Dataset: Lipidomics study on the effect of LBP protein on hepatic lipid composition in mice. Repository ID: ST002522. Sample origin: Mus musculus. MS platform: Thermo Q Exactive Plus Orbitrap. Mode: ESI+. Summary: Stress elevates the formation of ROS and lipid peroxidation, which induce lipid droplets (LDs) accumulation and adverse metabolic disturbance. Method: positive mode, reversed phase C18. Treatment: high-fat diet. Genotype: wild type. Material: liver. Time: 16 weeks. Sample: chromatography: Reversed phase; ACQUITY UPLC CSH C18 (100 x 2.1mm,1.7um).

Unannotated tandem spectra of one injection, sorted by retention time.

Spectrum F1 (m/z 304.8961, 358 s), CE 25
* (90.9775,100)
* (106.9512,8)
* (236.9085,12)
* (247.0071,4)
* (280.9784,5)

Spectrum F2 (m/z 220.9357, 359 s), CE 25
* (90.9776,100)

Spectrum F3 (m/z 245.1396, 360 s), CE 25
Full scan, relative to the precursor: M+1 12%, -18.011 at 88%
* (81.0712,10)
* (83.0864,19)
* (95.0870,13)
* (97.1021,51)
* (107.0865,13)
* (109.1016,13)
* (110.9267,10)
* (111.0818,12)
* (119.0866,13)
* (121.1441,9)
* (125.0971,76)
* (133.1019,11)
* (147.1176,9)
* (161.1338,10)
* (171.1026,13)
* (189.1131,75)
* (227.1288,15)
* (245.1375,100)

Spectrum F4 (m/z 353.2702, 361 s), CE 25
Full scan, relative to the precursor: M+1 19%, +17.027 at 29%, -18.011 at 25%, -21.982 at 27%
* (81.0706,53)
* (84.9230,20)
* (90.9777,20)
* (95.0864,44)
* (107.0869,30)
* (109.1021,53)
* (121.1020,43)
* (123.1180,34)
* (135.1181,31)
* (152.9137,18)
* (183.1395,31)
* (251.2387,22)
* (261.2222,28)
* (279.2334,58)
* (293.2110,26)
* (306.9124,26)
* (312.3280,27)
* (353.2755,100)

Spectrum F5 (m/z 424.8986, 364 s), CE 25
* (89.0608,19)
* (90.9775,55)
* (110.9274,8)
* (128.1725,7)
* (129.1360,7)
* (133.0866,15)
* (160.9933,7)
* (220.9354,100)
* (228.0813,12)
* (239.1503,19)
* (288.9229,57)

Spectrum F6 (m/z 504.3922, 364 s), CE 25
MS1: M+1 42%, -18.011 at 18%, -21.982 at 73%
* (86.1110,21)
* (133.0471,19)
* (175.0986,22)
* (180.8764,27)
* (208.7751,21)
* (213.1128,68)
* (231.1229,58)
* (313.2745,86)
* (324.7386,25)
* (341.2668,35)
* (461.2644,26)
* (469.3526,100)

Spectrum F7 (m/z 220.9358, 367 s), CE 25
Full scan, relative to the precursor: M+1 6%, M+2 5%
* (90.9776,100)

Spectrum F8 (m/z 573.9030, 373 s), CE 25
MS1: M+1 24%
* (90.9774,45)
* (227.2335,100)
* (230.7324,36)
* (244.9225,44)
* (408.1087,38)
* (515.9263,41)
* (557.3568,44)

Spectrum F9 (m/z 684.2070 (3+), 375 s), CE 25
* (76.7550,4)
* (134.2428,4)
* (167.0565,7)
* (221.0839,5)
* (225.0442,11)
* (239.0965,26)
* (285.0103,7)
* (295.1049,8)
* (299.0625,13)
* (301.5352,5)
* (341.0203,9)
* (355.0714,54)
* (359.0299,74)
* (418.9966,7)
* (429.0903,100)
* (447.1048,5)
* (489.0562,6)
* (684.2073,21)

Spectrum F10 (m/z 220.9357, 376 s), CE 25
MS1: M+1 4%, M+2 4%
* (90.9776,100)

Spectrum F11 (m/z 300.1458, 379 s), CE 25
* (75.0341,3)
* (89.0606,3)
* (97.1021,2)
* (110.9149,2)
* (133.0862,2)
* (142.1297,2)
* (169.9866,3)
* (234.9608,3)
* (265.1813,2)
* (265.2171,5)
* (300.1459,100)

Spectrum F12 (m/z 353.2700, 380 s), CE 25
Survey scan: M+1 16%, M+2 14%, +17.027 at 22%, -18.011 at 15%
* (80.9490,27)
* (81.0708,36)
* (83.0865,28)
* (90.9777,44)
* (95.0861,55)
* (97.1024,28)
* (109.1020,48)
* (121.1020,50)
* (123.1179,35)
* (135.1177,45)
* (137.1330,31)
* (164.9203,26)
* (196.9651,25)
* (217.0830,26)
* (251.2372,39)
* (279.2332,52)
* (293.2127,41)
* (353.2684,100)

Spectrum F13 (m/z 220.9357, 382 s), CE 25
* (90.9776,100)

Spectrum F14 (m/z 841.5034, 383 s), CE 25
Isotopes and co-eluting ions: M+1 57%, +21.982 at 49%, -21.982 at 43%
* (86.0973,4)
* (99.1331,4)
* (120.9667,24)
* (170.0016,5)
* (184.0741,67)
* (185.0766,9)
* (337.2738,39)
* (350.8665,4)
* (359.2581,12)
* (385.2743,30)
* (397.2872,5)
* (407.2575,49)
* (457.2337,62)
* (505.2346,100)
* (542.2109,4)
* (841.5041,8)

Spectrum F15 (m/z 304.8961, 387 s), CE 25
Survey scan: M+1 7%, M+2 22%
* (90.9776,100)
* (106.9515,6)
* (134.8994,4)
* (158.9639,4)
* (215.0240,4)
* (233.0520,5)
* (236.9079,12)
* (287.1647,6)

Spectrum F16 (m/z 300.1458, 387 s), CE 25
* (137.8358,2)
* (144.8820,3)
* (169.9862,4)
* (216.9538,2)
* (234.9631,3)
* (265.2178,3)
* (300.1458,100)

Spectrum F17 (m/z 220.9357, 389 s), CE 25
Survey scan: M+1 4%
* (90.9776,100)

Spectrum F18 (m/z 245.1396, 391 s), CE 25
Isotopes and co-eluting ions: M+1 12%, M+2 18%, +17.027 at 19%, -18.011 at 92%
* (81.0704,11)
* (83.0864,19)
* (93.0707,10)
* (97.1021,33)
* (107.0863,14)
* (109.1019,9)
* (110.9256,10)
* (111.0814,11)
* (125.0968,67)
* (133.1016,11)
* (135.0818,10)
* (161.1328,15)
* (171.1019,12)
* (175.0961,10)
* (189.1133,87)
* (203.1288,24)
* (227.1286,23)
* (245.1378,100)

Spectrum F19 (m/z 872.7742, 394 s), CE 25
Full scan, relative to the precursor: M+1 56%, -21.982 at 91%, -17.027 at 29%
* (115.0105,8)
* (121.8766,10)
* (140.9805,9)
* (184.0742,100)
* (200.9968,9)
* (260.7066,8)
* (573.4947,11)
* (575.4962,10)
* (601.5123,11)
* (679.5412,9)

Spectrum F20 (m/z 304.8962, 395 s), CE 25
* (90.9776,100)
* (166.0663,5)
* (169.9721,4)
* (215.8213,4)
* (236.9077,13)
* (287.1638,6)

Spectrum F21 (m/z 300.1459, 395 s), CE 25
* (89.0607,3)
* (95.0863,2)
* (167.9793,2)
* (169.9865,4)
* (184.1639,2)
* (216.9525,2)
* (234.9610,3)
* (265.1832,3)
* (265.2166,3)
* (300.1458,100)

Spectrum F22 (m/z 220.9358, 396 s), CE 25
* (90.9776,100)

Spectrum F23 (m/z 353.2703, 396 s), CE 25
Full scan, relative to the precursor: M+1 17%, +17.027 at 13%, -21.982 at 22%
* (81.0705,49)
* (90.9774,43)
* (95.0862,78)
* (97.1022,29)
* (107.0860,30)
* (109.1020,52)
* (121.1021,49)
* (135.1167,55)
* (144.8846,30)
* (164.9205,29)
* (183.1381,32)
* (217.0816,43)
* (233.2281,43)
* (255.0156,26)
* (261.2218,51)
* (279.2316,47)
* (335.6692,26)
* (353.2691,100)

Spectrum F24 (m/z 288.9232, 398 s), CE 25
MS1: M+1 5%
* (90.9776,100)
* (220.9356,57)

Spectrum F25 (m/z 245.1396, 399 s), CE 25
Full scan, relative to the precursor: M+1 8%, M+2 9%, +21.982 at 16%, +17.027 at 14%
* (81.0707,16)
* (83.0863,25)
* (87.0447,10)
* (95.0863,11)
* (97.1023,50)
* (107.0864,14)
* (111.0450,11)
* (111.0814,19)
* (125.0968,81)
* (135.0812,11)
* (135.1176,12)
* (139.0765,12)
* (171.1024,14)
* (185.0815,11)
* (189.1129,100)
* (203.1286,11)
* (227.1287,17)
* (245.1380,97)

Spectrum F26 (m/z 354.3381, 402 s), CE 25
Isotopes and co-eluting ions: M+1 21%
* (90.0924,12)
* (90.9772,10)
* (97.8656,8)
* (164.9216,7)
* (189.1664,7)
* (226.2235,8)
* (228.0683,14)
* (258.8961,10)
* (302.6984,8)
* (309.2790,41)
* (354.3349,100)

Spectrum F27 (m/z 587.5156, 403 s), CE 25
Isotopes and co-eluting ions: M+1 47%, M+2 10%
* (250.1786,100)

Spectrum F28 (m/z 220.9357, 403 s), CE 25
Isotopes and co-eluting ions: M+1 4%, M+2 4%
* (90.9776,100)

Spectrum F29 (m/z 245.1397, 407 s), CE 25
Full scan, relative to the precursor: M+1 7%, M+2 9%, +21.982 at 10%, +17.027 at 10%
* (81.0711,9)
* (83.0867,17)
* (97.1022,44)
* (107.0867,14)
* (109.1016,11)
* (111.0450,10)
* (113.9648,9)
* (125.0970,69)
* (133.1016,13)
* (143.1081,10)
* (153.0927,13)
* (161.1334,12)
* (167.0716,10)
* (171.1022,15)
* (189.1130,88)
* (203.1288,12)
* (227.1293,21)
* (245.1373,100)

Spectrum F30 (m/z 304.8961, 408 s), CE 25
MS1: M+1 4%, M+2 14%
* (90.9777,100)
* (106.9513,11)
* (151.1122,5)
* (164.9207,5)
* (236.9102,9)
